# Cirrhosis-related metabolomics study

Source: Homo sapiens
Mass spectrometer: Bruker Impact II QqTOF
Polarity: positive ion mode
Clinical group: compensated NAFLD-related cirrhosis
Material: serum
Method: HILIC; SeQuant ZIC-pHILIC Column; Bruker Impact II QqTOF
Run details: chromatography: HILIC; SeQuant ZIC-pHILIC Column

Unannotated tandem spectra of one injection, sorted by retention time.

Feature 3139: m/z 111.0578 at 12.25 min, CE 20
abundant, 30-100%: 82.0526 / 83.0598 / 111.0553.

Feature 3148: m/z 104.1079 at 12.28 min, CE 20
abundant, 30-100%: 104.1072.

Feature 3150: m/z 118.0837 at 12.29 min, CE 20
abundant, 30-100%: 72.0810 / 118.0862.

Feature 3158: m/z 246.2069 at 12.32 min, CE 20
abundant, 30-100%: 246.2060. less abundant, 5-30%: 88.0758.

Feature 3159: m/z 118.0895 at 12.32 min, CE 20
abundant, 30-100%: 118.0856.

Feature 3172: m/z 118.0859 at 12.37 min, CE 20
abundant, 30-100%: 118.0861. less abundant, 5-30%: 72.0815.

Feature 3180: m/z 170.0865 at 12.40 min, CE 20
abundant, 30-100%: 96.0684 / 109.0760 / 124.0863. less abundant, 5-30%: 68.0497 / 83.0604 / 95.0605 / 97.0757 / 125.0701 / 126.1015.

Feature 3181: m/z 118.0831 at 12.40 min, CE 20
abundant, 30-100%: 118.0856.

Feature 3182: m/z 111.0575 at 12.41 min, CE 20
abundant, 30-100%: 82.0524 / 83.0599 / 111.0551.

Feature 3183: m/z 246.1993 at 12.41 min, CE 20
abundant, 30-100%: 70.0644 / 88.0763.

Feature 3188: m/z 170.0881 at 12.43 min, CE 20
abundant, 30-100%: 95.0604 / 96.0683 / 109.0761 / 170.0916. less abundant, 5-30%: 68.0493 / 81.0449 / 83.0608 / 97.0754 / 124.0867 / 125.0706 / 126.1026.

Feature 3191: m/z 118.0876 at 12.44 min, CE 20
abundant, 30-100%: 118.0856. less abundant, 5-30%: 72.0804.

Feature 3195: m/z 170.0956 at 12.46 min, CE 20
abundant, 30-100%: 96.0683 / 109.0760. less abundant, 5-30%: 68.0490 / 83.0601 / 95.0606 / 97.0748 / 124.0863 / 125.0704 / 126.1024. low abundance, 0-5%: 81.0447.

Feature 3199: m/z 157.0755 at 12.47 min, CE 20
abundant, 30-100%: 110.0713. less abundant, 5-30%: 82.0526 / 83.0603 / 93.0446 / 95.0603 / 111.0749. low abundance, 0-5%: 68.0491 / 81.0450 / 84.0636 / 98.9751.

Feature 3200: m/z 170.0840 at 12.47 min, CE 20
abundant, 30-100%: 96.0680 / 109.0762. less abundant, 5-30%: 68.0496 / 83.0600 / 95.0600 / 97.0755 / 124.0869 / 125.0717 / 126.1018.

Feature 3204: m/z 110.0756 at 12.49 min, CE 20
abundant, 30-100%: 81.0443 / 82.0528 / 83.0606.

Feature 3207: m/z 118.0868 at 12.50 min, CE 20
abundant, 30-100%: 118.0857.

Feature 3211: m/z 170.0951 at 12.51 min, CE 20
abundant, 30-100%: 96.0683 / 109.0761 / 170.0917. less abundant, 5-30%: 68.0498 / 83.0605 / 95.0602 / 97.0758 / 124.0866 / 125.0703 / 126.1019.

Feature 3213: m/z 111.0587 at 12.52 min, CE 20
abundant, 30-100%: 82.0527 / 83.0604 / 93.0449 / 111.0551.

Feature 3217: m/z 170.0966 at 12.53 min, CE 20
abundant, 30-100%: 95.0604 / 96.0683 / 109.0760. less abundant, 5-30%: 68.0497 / 81.0443 / 83.0598 / 97.0744 / 124.0863 / 125.0691 / 126.1015.

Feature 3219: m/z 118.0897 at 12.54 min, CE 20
abundant, 30-100%: 118.0859.

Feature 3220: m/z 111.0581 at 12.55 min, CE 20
abundant, 30-100%: 81.0444 / 82.0526 / 83.0601 / 111.0553.

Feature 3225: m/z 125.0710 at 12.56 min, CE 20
abundant, 30-100%: 81.0443.

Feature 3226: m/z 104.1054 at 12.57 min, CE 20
abundant, 30-100%: 104.1074.

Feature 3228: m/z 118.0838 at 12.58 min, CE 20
abundant, 30-100%: 118.0861.

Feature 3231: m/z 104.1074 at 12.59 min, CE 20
abundant, 30-100%: 104.1069.

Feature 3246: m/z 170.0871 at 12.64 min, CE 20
abundant, 30-100%: 95.0603 / 96.0683 / 109.0762. less abundant, 5-30%: 68.0491 / 83.0604 / 97.0752 / 124.0872 / 125.0703 / 126.1021.

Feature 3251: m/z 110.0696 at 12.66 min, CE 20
abundant, 30-100%: 82.0528 / 83.0600 / 110.0713.

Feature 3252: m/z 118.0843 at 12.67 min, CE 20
abundant, 30-100%: 118.0861.

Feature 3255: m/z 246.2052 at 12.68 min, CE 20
abundant, 30-100%: 246.2061. less abundant, 5-30%: 228.1948.

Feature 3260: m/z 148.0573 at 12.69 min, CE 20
abundant, 30-100%: 84.0447.

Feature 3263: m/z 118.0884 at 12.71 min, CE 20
abundant, 30-100%: 118.0862.

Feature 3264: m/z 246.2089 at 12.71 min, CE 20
abundant, 30-100%: 246.2065. less abundant, 5-30%: 81.0694 / 116.0009 / 133.0268.

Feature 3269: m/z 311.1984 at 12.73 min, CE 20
abundant, 30-100%: 295.1685. less abundant, 5-30%: 296.1718 / 311.1997.

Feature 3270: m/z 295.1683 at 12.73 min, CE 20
abundant, 30-100%: 295.1717.

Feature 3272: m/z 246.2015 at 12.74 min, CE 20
abundant, 30-100%: 133.0273 / 246.2048. less abundant, 5-30%: 116.0012 / 228.1929.

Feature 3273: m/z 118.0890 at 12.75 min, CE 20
abundant, 30-100%: 118.0863.

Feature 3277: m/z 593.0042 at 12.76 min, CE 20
abundant, 30-100%: 133.0265 / 248.0217 / 363.0145. less abundant, 5-30%: 230.9951.

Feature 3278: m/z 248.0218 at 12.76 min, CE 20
abundant, 30-100%: 116.0003 / 133.0264 / 246.2047. less abundant, 5-30%: 88.0758 / 228.1929.

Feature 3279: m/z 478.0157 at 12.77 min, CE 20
abundant, 30-100%: 133.0278 / 248.0211.

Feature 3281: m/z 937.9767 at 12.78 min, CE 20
abundant, 30-100%: 593.0026 / 707.9982. less abundant, 5-30%: 478.0117.

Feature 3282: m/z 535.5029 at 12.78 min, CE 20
abundant, 30-100%: 133.0274 / 248.0204.

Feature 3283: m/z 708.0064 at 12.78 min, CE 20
abundant, 30-100%: 133.0269 / 248.0203 / 363.0148 / 478.0116. less abundant, 5-30%: 593.0069.

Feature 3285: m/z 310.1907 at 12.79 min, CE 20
abundant, 30-100%: 295.1691. less abundant, 5-30%: 296.1717. low abundance, 0-5%: 223.1116 / 297.1806.

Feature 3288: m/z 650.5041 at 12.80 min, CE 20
abundant, 30-100%: 133.0266.

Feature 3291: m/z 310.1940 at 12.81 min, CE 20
abundant, 30-100%: 295.1686. less abundant, 5-30%: 296.1721. low abundance, 0-5%: 223.1097 / 297.1760.

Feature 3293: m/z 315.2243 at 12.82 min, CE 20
abundant, 30-100%: 93.0696 / 107.0861 / 135.1177 / 193.1211 / 299.1963 / 313.2183.

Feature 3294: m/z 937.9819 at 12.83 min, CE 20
abundant, 30-100%: 592.9991 / 708.0012.

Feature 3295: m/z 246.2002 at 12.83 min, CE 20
abundant, 30-100%: 116.0010 / 133.0268. less abundant, 5-30%: 88.0757.

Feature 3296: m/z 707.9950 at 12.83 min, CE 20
abundant, 30-100%: 133.0264 / 248.0211 / 363.0153 / 478.0129.

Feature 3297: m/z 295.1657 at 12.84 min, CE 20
abundant, 30-100%: 295.1693.

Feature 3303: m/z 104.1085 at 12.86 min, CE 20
abundant, 30-100%: 104.1070.

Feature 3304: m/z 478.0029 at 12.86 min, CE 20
abundant, 30-100%: 248.0199.

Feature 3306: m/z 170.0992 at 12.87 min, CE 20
abundant, 30-100%: 96.0679 / 109.0759. less abundant, 5-30%: 95.0602 / 97.0760 / 124.0862 / 126.1012.

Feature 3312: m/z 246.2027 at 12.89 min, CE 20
abundant, 30-100%: 133.0270 / 246.2058. less abundant, 5-30%: 88.0754.

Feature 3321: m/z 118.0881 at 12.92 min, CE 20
abundant, 30-100%: 118.0867.

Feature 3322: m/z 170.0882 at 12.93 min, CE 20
abundant, 30-100%: 95.0603 / 96.0684 / 170.0909. less abundant, 5-30%: 68.0496 / 83.0602 / 97.0760 / 109.0761 / 124.0866 / 126.1021.

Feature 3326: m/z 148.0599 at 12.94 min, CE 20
abundant, 30-100%: 84.0442.

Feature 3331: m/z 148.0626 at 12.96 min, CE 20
abundant, 30-100%: 84.0443.

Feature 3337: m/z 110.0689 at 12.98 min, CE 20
abundant, 30-100%: 82.0518 / 83.0595 / 110.0710.

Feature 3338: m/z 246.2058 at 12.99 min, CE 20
abundant, 30-100%: 246.2058. less abundant, 5-30%: 88.0758.

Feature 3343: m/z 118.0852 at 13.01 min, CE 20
abundant, 30-100%: 118.0860.

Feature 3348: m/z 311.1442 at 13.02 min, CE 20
abundant, 30-100%: 110.0708 / 156.0747.
